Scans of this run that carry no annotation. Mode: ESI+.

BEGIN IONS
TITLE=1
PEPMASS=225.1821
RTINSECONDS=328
207.0242 999
205.0874 253
192.9840 179
183.0802 125
179.0279 725
177.1727 126
175.0480 148
166.9323 210
164.9277 577
152.1109 110
150.9826 278
137.0033 145
113.0589 493
109.0371 217
END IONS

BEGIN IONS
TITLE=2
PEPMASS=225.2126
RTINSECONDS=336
207.0201 682
205.9659 175
205.0281 999
200.8745 183
193.1331 212
191.0408 153
181.0775 667
179.0403 436
177.0679 170
165.0238 746
147.0855 227
138.9721 195
136.9738 197
109.0563 140
END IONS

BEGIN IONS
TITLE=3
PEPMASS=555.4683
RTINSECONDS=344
541.1033 59
539.2690 56
539.0422 88
511.1668 198
502.0729 67
333.2407 57
308.0720 85
293.0414 91
292.0394 223
291.1148 300
290.0620 433
289.0859 896
288.0584 907
287.0710 999
END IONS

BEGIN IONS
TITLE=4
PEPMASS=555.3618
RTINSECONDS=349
537.1212 488
536.3380 357
512.1743 220
511.2337 999
494.1966 303
467.3995 200
359.0427 270
310.8334 322
293.0062 578
292.0035 839
291.0592 581
289.0910 745
288.0655 319
287.0849 326
END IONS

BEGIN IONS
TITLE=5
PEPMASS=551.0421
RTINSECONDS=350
535.2131 49
534.2139 249
533.2367 999
532.8490 50
516.2474 32
288.0442 114
287.0556 944
END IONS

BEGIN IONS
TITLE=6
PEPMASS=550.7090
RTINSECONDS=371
535.2500 28
534.2244 85
533.2164 333
288.0526 102
287.0374 999
END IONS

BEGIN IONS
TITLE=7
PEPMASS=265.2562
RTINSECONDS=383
248.0629 101
247.0502 821
219.0533 37
204.0691 78
203.0565 999
191.0989 67
177.0909 47
175.0088 38
165.0261 30
139.0510 135
135.0663 30
END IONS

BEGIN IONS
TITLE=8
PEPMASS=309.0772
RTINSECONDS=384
291.1450 999
289.1473 162
274.1573 149
273.1308 776
255.1474 322
237.1250 302
191.0828 152
181.1374 146
171.1006 147
159.1011 200
157.0839 152
147.0283 171
145.0869 173
137.0376 355
END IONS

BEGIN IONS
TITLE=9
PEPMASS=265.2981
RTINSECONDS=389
247.9789 30
247.0391 863
219.0691 72
204.0345 47
203.0629 999
191.0103 57
177.0211 58
175.1385 40
165.1426 47
163.0824 26
159.0213 26
139.0352 128
END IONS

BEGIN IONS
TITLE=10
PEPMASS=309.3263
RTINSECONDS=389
291.1511 751
290.1580 448
289.1466 999
273.1339 806
271.1233 469
255.1470 275
237.0775 477
235.0827 209
177.1224 174
175.0383 158
173.0976 180
159.0374 194
137.0524 313
135.0745 218
END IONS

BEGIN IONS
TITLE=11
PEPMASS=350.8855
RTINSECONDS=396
334.1552 178
333.1550 999
332.1651 56
331.1962 289
287.1851 25
END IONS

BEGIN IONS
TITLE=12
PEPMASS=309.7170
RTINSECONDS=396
293.1407 525
292.1551 251
291.1281 790
290.1322 160
275.1418 327
274.1783 142
273.1547 999
255.1316 225
239.1450 123
237.1115 280
215.0544 125
165.1501 143
147.0968 177
137.0755 283
END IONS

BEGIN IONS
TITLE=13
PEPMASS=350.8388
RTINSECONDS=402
334.1531 193
333.1492 999
332.1732 107
331.1658 634
315.1265 25
245.0965 30
END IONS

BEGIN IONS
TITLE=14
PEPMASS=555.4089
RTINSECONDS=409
539.1371 224
538.0725 431
537.1956 584
536.0591 371
511.2528 999
509.1500 266
469.1536 408
449.1989 233
428.0876 332
423.2022 340
394.1761 680
308.0346 334
307.1183 512
289.1219 303
END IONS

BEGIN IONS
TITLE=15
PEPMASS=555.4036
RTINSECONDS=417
547.7462 201
544.8361 188
538.1132 348
537.1790 404
522.4603 173
519.1682 168
511.1770 999
467.1176 428
449.1815 174
438.0417 265
434.1207 171
392.7646 199
385.0994 282
221.9753 226
END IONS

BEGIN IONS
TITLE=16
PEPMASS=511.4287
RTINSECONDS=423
503.0844 325
495.0985 337
493.2268 682
492.8114 431
492.1230 813
479.1681 377
468.1958 320
467.1635 999
423.2174 374
387.1966 606
386.7839 411
385.2275 354
317.0231 287
309.2220 324
END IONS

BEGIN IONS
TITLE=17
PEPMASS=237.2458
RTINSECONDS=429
219.1302 405
217.1263 453
216.8958 268
203.1409 261
191.1025 427
189.0841 715
181.0451 954
179.0837 440
176.0858 392
175.1045 221
167.0998 999
159.1266 622
147.1069 205
111.0485 503
END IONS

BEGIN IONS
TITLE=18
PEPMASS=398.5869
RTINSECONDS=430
389.1497 145
388.1613 999
381.8043 176
381.1240 470
380.2014 331
379.2061 702
374.1490 161
363.1015 446
362.0629 469
361.1707 180
352.0776 214
237.1919 164
211.0408 130
133.0659 137
END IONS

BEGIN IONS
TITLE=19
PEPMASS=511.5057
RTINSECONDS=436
495.2043 702
493.9243 381
493.1707 714
492.3358 367
492.0531 470
476.0107 285
475.1569 862
467.1401 999
465.1141 480
451.0514 223
405.0770 269
319.0255 534
314.2124 290
271.1302 549
END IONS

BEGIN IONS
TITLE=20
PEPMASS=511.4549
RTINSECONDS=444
495.0287 324
494.0854 409
493.1787 803
492.1887 999
492.0100 835
486.5867 419
467.1476 905
464.9883 381
457.2884 307
449.1777 549
448.0964 345
387.1573 375
379.1959 422
304.1000 393
END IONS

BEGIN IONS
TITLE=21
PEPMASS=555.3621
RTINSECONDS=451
538.1098 209
537.0997 408
536.1718 405
535.3380 239
525.1039 175
513.1747 233
512.1025 328
511.2606 999
508.2805 266
467.1490 311
393.1674 181
379.1783 245
362.1364 189
305.9594 179
END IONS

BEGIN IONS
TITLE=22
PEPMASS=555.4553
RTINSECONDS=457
539.1636 397
538.1532 609
536.2217 523
521.3356 204
511.2074 999
495.4933 220
494.1667 384
493.2805 243
491.0722 273
423.1710 245
405.1545 221
350.1798 239
336.9600 249
329.0219 262
END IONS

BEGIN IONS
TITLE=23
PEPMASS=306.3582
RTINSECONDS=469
289.0883 39
288.1394 93
287.0910 28
250.0656 117
239.0908 129
238.0695 999
237.0575 59
233.0582 48
221.0799 49
220.0649 450
219.1335 267
END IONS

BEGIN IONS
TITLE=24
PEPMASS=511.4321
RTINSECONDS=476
502.2245 491
495.1526 999
494.0750 913
493.2742 842
493.0022 718
492.1280 557
489.0136 567
480.0440 635
477.0002 469
467.1638 943
453.1377 481
405.2518 529
333.1316 528
185.0842 437
END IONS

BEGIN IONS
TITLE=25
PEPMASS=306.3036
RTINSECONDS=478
289.1082 61
288.2156 95
287.1105 500
286.1303 53
250.0192 51
239.0681 47
238.0406 999
233.0322 101
220.0052 361
219.0955 230
203.0523 27
183.1357 32
163.0332 30
137.0556 30
END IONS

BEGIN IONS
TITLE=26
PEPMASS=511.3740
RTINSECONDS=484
495.3240 362
495.0658 530
493.1956 999
492.2303 471
492.0106 440
473.4817 354
468.2517 258
467.2230 713
433.0273 292
423.1792 312
369.1887 263
367.1392 324
333.1331 442
317.0562 291
END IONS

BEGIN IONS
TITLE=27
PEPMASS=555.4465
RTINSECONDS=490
546.1158 255
539.0282 186
538.2162 436
537.1744 825
536.1970 511
530.9008 185
512.2407 211
512.0405 236
511.2646 999
484.5175 250
468.0096 184
405.1509 226
369.0946 248
303.0132 201
END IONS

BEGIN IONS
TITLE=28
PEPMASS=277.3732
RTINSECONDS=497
259.1464 999
241.1540 785
231.1495 230
221.1385 313
217.1536 633
207.1089 469
193.0881 207
189.1241 230
175.1363 330
171.0825 200
161.0751 207
149.1158 212
147.1304 257
121.1168 260
END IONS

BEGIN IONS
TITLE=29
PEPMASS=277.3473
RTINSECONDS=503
259.1751 999
241.1524 824
231.1778 220
217.1440 679
215.0734 152
207.1158 458
193.0771 206
189.0739 375
175.0826 298
171.0858 203
163.1257 205
161.0964 314
147.1072 195
121.1027 187
END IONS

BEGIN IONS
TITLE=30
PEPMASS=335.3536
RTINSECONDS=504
317.1677 209
299.1310 113
289.1143 208
288.0924 999
265.1376 38
239.0693 91
221.0605 34
220.1705 32
219.1201 26
201.0823 47
177.1397 187
175.1300 43
141.0308 31
121.0750 35
END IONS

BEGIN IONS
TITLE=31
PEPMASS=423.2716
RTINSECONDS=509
406.2550 299
405.1733 547
404.2227 557
403.2434 999
388.1921 155
353.0019 142
351.2127 174
323.0198 173
295.1623 197
291.1420 155
289.1583 251
263.0433 185
259.0523 166
251.0641 173
END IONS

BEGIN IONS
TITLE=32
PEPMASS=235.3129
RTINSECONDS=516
207.0745 285
203.0444 842
193.0397 239
191.0686 585
189.1088 860
185.0426 610
179.1053 249
176.0912 363
175.0672 685
159.1012 999
157.0811 403
151.0577 236
147.1230 384
131.0719 301
END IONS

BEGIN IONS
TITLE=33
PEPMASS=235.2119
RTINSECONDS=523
207.0595 268
203.0222 622
191.1335 737
189.1166 754
185.0726 588
176.0847 287
175.0942 677
165.0699 999
159.0865 761
157.0842 331
151.1122 191
147.1190 398
144.1030 231
131.0279 275
END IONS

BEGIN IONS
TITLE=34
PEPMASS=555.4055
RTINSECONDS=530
538.0137 211
537.3536 288
536.9081 237
536.2122 211
535.9104 328
518.2068 358
512.2338 322
511.2843 999
495.2530 213
493.2227 480
476.1473 258
467.2067 474
442.1153 225
423.3010 234
END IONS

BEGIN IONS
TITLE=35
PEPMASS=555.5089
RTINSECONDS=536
538.1173 320
537.2200 363
536.1968 199
511.2397 999
510.1675 141
509.3030 126
505.0844 158
501.9644 159
495.0064 152
494.1778 178
337.3031 153
325.0217 146
307.2078 140
273.0218 141
END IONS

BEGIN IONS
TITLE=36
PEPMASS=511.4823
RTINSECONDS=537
495.2012 999
494.4551 397
493.2428 612
491.2943 303
487.5431 263
467.2556 597
467.0276 644
466.1451 339
414.2756 442
392.9775 423
346.2037 287
345.0882 262
308.1335 257
302.1536 275
END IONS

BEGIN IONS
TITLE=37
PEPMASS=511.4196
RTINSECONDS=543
495.1989 999
494.1633 604
493.1361 619
492.1406 632
491.2202 472
469.3329 400
467.1569 900
453.1725 530
451.0854 420
449.1943 604
448.3602 408
423.1013 708
361.1211 746
328.1158 660
END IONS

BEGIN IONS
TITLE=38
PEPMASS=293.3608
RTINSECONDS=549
276.1318 98
275.1713 999
257.1769 204
239.1639 85
229.1189 74
215.1458 70
191.1074 89
177.0314 68
173.0380 91
165.1346 388
147.0139 70
137.0477 708
119.0714 80
109.0549 187
END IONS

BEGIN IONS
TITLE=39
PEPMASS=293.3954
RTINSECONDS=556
276.1586 166
275.1513 923
257.1433 195
239.1294 230
215.1756 119
187.0710 91
173.0487 83
165.0958 615
163.0956 76
161.1058 93
159.0277 78
138.0645 112
137.0383 999
109.0630 301
END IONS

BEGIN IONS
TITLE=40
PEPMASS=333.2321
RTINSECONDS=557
316.1813 189
315.1642 999
314.1678 38
313.1878 217
285.1868 61
267.1586 28
249.1001 32
237.1289 30
225.1683 26
217.1473 35
201.1002 67
199.1337 28
175.1206 64
159.0708 29
END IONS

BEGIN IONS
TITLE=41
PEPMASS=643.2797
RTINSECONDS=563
624.1211 141
599.2135 150
581.1950 95
556.1448 93
555.2651 99
511.3228 148
495.9594 94
350.0943 228
349.1487 999
348.0684 634
333.1298 96
332.0170 359
330.1077 137
317.1410 260
END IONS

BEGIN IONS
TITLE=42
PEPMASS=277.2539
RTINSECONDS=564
259.1185 999
242.1864 199
241.1074 877
231.1123 204
217.2053 483
207.0971 420
185.1101 194
175.1219 259
171.1297 226
161.0616 196
157.0374 192
149.0786 219
135.1135 260
123.1144 242
END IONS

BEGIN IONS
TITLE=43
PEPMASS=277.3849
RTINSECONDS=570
259.1132 999
241.1675 981
231.1397 214
217.2137 512
207.1286 523
189.1071 205
185.1525 234
171.0875 446
167.0346 237
165.0742 296
147.0482 217
137.0518 595
135.1091 300
109.0644 260
END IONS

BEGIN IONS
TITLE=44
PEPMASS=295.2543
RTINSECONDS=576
277.1821 999
276.1855 64
275.1711 418
259.1418 103
241.1821 108
215.1155 58
199.1008 76
193.1030 56
167.1137 170
165.0757 178
161.0699 53
149.1955 58
137.0420 316
109.1474 57
END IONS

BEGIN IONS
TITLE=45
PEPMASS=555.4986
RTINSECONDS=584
538.0128 165
537.2931 306
527.8113 187
517.8354 177
511.2721 999
510.8667 198
495.1179 454
493.1213 155
467.2046 252
464.8354 169
436.3115 163
423.1507 165
413.2787 134
328.0371 180
END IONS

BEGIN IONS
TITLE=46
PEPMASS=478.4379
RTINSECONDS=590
475.1226 21
461.2726 119
460.1937 505
459.2842 176
445.1369 22
441.2869 35
434.1026 28
433.1664 22
431.2941 34
417.3190 21
338.2524 254
337.2470 999
335.1924 26
307.1456 24
END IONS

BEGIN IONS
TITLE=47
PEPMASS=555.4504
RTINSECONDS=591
539.3723 287
538.3960 237
538.1204 480
537.2216 300
536.1488 418
535.3496 226
533.5924 263
512.2604 445
511.2560 999
509.7807 237
464.1178 268
429.3349 252
377.0850 260
331.0306 262
END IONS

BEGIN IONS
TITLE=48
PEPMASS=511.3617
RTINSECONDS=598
495.0826 273
494.2604 390
493.0796 237
492.1435 531
468.2253 312
467.2507 999
450.0378 342
449.1161 455
442.0092 239
425.0972 298
379.0848 230
371.1671 922
361.1172 254
283.0769 346
END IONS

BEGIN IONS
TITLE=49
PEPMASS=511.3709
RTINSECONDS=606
509.2435 239
495.1574 530
494.1782 453
493.1739 792
492.9237 315
487.8344 269
467.2387 999
464.0009 217
451.2022 358
449.0997 258
376.2979 600
365.1271 337
364.1753 244
352.0854 263
END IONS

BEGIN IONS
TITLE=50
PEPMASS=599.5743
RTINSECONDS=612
584.3815 141
583.4457 508
582.4938 999
581.1465 133
566.5857 115
565.2698 155
556.2126 228
555.3439 374
537.1436 204
511.2190 163
401.0862 229
350.1018 160
296.1162 120
170.9656 107
END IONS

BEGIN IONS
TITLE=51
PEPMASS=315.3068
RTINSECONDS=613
298.1944 444
297.1857 693
296.2578 685
295.1826 390
293.1887 999
286.0220 385
285.2015 387
280.8967 892
268.2932 535
268.0226 393
267.0383 561
245.1097 420
220.8970 338
210.1468 330
END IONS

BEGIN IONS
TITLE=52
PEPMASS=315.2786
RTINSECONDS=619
297.1056 488
296.2336 500
295.1849 598
279.0963 412
273.2211 288
269.1069 389
252.2175 231
251.1049 999
228.1149 231
227.1473 293
225.0576 272
209.0810 409
195.0352 222
171.1101 230
END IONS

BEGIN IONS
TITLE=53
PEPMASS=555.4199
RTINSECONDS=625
539.2943 156
538.0806 181
537.2729 406
536.1998 447
535.4485 217
511.7438 210
511.2028 999
507.4931 204
469.2098 179
449.2035 306
392.1587 464
364.1633 659
337.1602 160
335.0732 161
END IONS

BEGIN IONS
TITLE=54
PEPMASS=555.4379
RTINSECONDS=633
538.3148 157
537.2628 253
537.0862 389
536.1440 304
530.5380 138
529.1041 187
528.4307 413
511.2137 999
481.3040 177
427.8967 185
406.1156 193
333.1472 223
313.1156 158
261.0999 137
END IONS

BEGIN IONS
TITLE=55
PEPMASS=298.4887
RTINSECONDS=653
280.2171 152
279.1967 999
278.2850 109
277.1169 103
262.1744 96
261.2066 112
243.1958 30
220.0531 29
191.1156 36
183.1153 32
168.1614 29
167.0658 51
165.1660 31
124.0527 28
END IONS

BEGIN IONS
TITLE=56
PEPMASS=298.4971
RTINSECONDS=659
281.0773 86
280.0144 425
279.1990 999
268.1782 60
261.2267 147
261.0216 62
255.2722 63
244.1153 43
243.1715 320
194.8344 128
192.2088 110
179.0526 57
139.0844 103
123.0834 159
END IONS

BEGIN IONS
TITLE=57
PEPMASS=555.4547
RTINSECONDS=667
539.1901 204
537.3126 246
531.0546 162
513.1157 303
512.1630 283
511.2089 813
506.2097 183
495.3971 180
490.1497 326
471.1468 192
405.1427 356
371.2260 999
259.0336 298
168.9594 195
END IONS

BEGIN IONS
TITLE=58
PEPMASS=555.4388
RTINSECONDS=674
553.1331 228
539.4351 295
538.3329 237
536.2266 291
535.2133 153
514.2357 150
512.1873 144
511.2108 999
510.2406 168
468.2535 150
423.1753 251
379.1946 160
371.1430 288
194.9906 132
END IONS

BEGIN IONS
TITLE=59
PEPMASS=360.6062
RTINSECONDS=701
341.3358 79
269.3180 171
268.2759 999
END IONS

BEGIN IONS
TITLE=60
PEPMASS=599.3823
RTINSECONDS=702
582.3480 201
580.0858 192
579.4861 203
555.2352 999
553.8061 169
537.2921 175
535.0531 168
513.1807 305
512.2368 189
511.2346 321
467.2432 161
416.1528 202
415.1962 896
301.1416 165
END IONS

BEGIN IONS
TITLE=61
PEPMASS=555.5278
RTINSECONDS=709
539.3372 208
538.3735 999
536.3126 174
511.2363 145
508.0707 53
493.1563 53
469.2419 71
467.2693 67
456.1824 343
416.7435 69
388.0398 47
373.2507 53
371.0457 77
211.0068 58
END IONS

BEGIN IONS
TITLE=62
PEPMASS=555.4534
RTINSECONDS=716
553.1532 236
538.3431 528
537.3671 506
536.3889 290
536.1952 827
512.3158 276
511.2541 889
467.1846 241
456.1707 362
449.1991 300
411.2490 211
405.1265 190
371.1337 999
300.0472 269
END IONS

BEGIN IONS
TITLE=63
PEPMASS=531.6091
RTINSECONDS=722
527.8665 631
515.4238 999
513.2524 654
488.3032 665
487.4270 452
476.4758 745
433.3032 461
425.3344 409
392.2094 648
348.3656 449
331.1906 629
283.1158 638
261.1469 412
215.1418 612
END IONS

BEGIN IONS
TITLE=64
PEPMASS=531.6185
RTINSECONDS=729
521.9204 477
514.3046 678
513.1846 979
512.3041 999
504.2741 702
466.8885 531
427.3037 469
413.3077 475
383.1650 939
311.2722 582
295.0923 717
283.1185 561
271.2098 460
239.1493 512
END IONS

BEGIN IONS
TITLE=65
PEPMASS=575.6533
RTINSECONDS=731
558.2230 67
557.4006 76
556.2496 76
509.2899 204
508.3233 999
503.3447 48
414.3903 48
413.3257 76
300.2502 109
295.1085 57
282.2055 75
264.2849 57
209.9524 57
209.0021 237
END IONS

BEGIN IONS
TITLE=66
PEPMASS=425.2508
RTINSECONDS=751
423.1904 255
408.2703 231
407.2617 999
406.2404 67
405.2357 76
397.2554 157
389.2339 116
379.2422 87
321.1726 57
301.1376 201
299.1748 110
283.1280 64
231.1490 120
189.0823 85
END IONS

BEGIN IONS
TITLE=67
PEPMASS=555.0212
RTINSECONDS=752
553.0598 66
538.3577 865
536.8737 88
523.1801 70
512.1252 146
511.1767 271
493.0328 84
467.1910 78
421.2072 73
420.2420 252
419.1719 999
371.0587 70
326.8365 73
191.0529 65
END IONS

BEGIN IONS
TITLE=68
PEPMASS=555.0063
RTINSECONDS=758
537.1724 80
536.3715 156
536.1380 135
535.3564 146
511.2375 327
493.2710 99
419.1541 132
403.1037 79
388.2006 243
377.2345 119
376.8045 323
376.2396 999
339.1632 82
293.0535 82
END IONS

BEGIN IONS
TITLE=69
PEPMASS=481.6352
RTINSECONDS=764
465.2494 67
464.2117 61
463.2133 43
462.3393 32
451.1570 37
435.3392 127
421.2795 34
409.9898 31
373.1826 26
371.2065 22
357.2069 999
356.2147 152
355.1907 562
247.1991 23
END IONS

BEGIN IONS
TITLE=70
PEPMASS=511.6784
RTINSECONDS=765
495.3499 530
494.3600 513
494.1184 443
493.2191 914
492.2054 562
491.2563 438
481.2487 355
468.2184 365
467.1575 999
449.3209 426
436.3141 330
403.1008 371
327.1118 370
317.3269 399
END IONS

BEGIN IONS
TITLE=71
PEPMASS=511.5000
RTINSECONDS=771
494.3226 308
493.3418 478
492.3035 298
481.2289 168
468.2374 237
467.1980 999
465.3382 336
455.2639 160
451.3046 160
449.1922 234
423.1704 280
406.1657 288
327.1607 285
221.1782 205
END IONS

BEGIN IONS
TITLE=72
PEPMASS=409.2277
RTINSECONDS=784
391.2491 999
389.2177 400
365.3062 318
325.1830 877
285.1500 938
284.0933 782
269.1446 479
267.1618 827
265.1049 394
251.1323 433
225.1247 401
223.0552 301
209.0930 297
201.1252 307
END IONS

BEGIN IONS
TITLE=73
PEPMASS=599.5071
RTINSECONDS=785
582.3627 234
581.3998 999
580.3239 82
556.2345 154
555.2178 284
513.1514 80
511.2444 128
493.1437 133
485.3675 91
449.1991 80
372.1795 96
371.2314 341
283.2271 102
259.1003 91
END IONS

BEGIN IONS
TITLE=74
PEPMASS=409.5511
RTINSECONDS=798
393.2813 214
392.2910 145
391.2820 756
390.8379 119
373.2886 129
321.1263 175
303.1796 196
279.1490 197
268.0484 117
267.1611 612
265.1227 999
249.1117 434
171.0618 152
125.0862 610
END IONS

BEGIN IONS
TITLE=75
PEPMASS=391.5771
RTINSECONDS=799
321.1785 175
307.1163 177
303.2593 147
267.1445 999
266.0897 861
265.0785 960
251.1110 145
239.1365 150
225.0392 235
223.1001 140
213.1019 220
211.0330 133
173.0758 258
171.1161 274
END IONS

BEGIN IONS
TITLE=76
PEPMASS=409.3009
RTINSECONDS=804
391.2531 376
366.1810 180
365.2457 925
284.1248 201
283.1155 999
281.1366 232
269.1175 179
268.1420 643
267.1335 304
265.1053 230
255.0693 483
225.0800 248
189.0953 167
171.1467 165
END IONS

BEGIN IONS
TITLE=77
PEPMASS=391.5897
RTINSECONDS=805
373.2526 274
365.1575 174
307.2044 178
293.2014 217
281.1715 191
279.0245 188
268.1255 331
267.1266 999
266.0990 407
265.1392 603
251.0666 292
237.1076 300
199.0629 226
173.0364 279
END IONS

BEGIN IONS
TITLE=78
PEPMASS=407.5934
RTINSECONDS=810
389.2445 999
365.2498 689
363.2171 494
361.2920 459
361.0619 308
360.2737 726
295.1571 402
283.1440 647
281.1313 519
265.0888 446
263.1246 324
195.1023 317
189.1710 322
171.1111 322
END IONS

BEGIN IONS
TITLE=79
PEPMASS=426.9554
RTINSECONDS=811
410.2368 225
409.2379 999
408.2894 332
407.2548 686
383.2806 135
382.2924 275
381.2546 826
379.2103 176
337.1114 141
301.1277 153
299.2083 148
285.1867 180
283.1456 485
255.1197 242
END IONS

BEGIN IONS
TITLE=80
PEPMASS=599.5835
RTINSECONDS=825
582.3638 180
581.3398 227
556.3138 457
555.2191 999
537.2099 195
511.2164 178
468.2952 207
467.1142 200
427.3266 388
423.1203 196
388.2408 250
341.2125 211
331.2406 209
273.1012 192
END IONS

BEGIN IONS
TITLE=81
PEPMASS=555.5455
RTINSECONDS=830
539.3868 117
538.6237 116
538.4213 325
537.2900 516
536.3766 999
519.3281 138
512.1766 122
506.3683 118
497.1014 164
487.2943 150
486.3929 261
469.3175 216
468.2704 328
378.2631 174
END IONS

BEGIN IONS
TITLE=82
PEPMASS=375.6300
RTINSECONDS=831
305.1450 176
291.1388 124
277.1627 92
263.1171 94
252.1332 127
251.1235 577
250.1338 520
249.0798 999
235.1196 108
223.0874 224
209.0686 200
197.0144 104
195.0512 116
157.0665 94
END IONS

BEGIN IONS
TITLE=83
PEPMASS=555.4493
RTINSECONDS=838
539.3728 75
538.9382 30
538.3553 999
520.3679 179
511.2332 50
508.3893 40
262.1050 136
END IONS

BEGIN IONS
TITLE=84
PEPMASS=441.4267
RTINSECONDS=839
425.2711 427
423.3391 747
405.1549 357
372.0914 999
287.2434 371
261.2450 365
235.0922 427
233.2233 488
229.0794 534
189.1086 353
173.1674 373
163.0675 493
149.0742 386
133.0491 360
END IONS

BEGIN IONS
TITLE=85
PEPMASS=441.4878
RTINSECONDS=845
425.2478 284
424.3411 661
423.3482 999
422.2580 424
421.1534 259
417.0545 229
405.2072 219
371.1494 323
345.2225 331
270.2254 301
245.0959 237
235.0780 249
227.2683 226
149.1056 270
END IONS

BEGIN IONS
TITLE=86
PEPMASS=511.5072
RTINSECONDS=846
509.3698 290
494.3279 263
493.2664 424
492.3805 326
474.2256 219
469.0711 229
468.1853 331
467.2035 999
377.3051 218
327.1948 386
311.2067 219
256.3167 251
255.1588 697
213.0345 298
END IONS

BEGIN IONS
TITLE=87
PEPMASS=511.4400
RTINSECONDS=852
495.3242 649
494.2932 461
493.4102 252
492.2947 537
491.4350 662
468.2536 335
467.1978 999
465.4315 320
449.2220 555
423.2702 286
413.1589 436
283.1773 767
272.9285 263
255.0612 264
END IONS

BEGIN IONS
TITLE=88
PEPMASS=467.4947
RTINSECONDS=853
451.2940 409
450.3336 385
449.4126 479
448.2801 698
423.1801 999
409.3783 750
405.1736 440
379.1642 382
377.1531 475
353.1785 378
337.1192 380
324.0746 587
311.1544 625
283.1428 965
END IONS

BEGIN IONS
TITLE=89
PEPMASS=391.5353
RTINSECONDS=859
281.1074 28
280.0529 39
279.0208 390
263.1825 22
260.7496 35
259.9630 29
166.9974 320
149.9942 69
148.9802 999
END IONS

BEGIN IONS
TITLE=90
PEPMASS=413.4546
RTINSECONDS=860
369.4281 27
347.4055 29
302.1235 74
301.1016 999
193.0219 22
188.9596 106
170.9558 165
153.8062 22
END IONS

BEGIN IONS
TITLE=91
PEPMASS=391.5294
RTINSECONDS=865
333.1907 33
321.3122 30
289.0976 36
279.0797 252
268.1108 41
267.1935 21
263.1393 26
237.0866 32
195.0257 26
167.9764 32
167.0188 224
150.0108 50
149.0100 999
113.0938 84
END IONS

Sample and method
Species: Fungi
Instrument: amaZon X
Preparation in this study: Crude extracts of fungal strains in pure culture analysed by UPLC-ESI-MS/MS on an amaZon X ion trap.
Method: UPLC-ESI-MS/MS, amaZon X
Material: crude extract of pure fungal culture
Setting: root endosphere isolate
Data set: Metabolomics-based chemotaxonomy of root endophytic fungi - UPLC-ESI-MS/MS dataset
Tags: Endophytes, Fungi
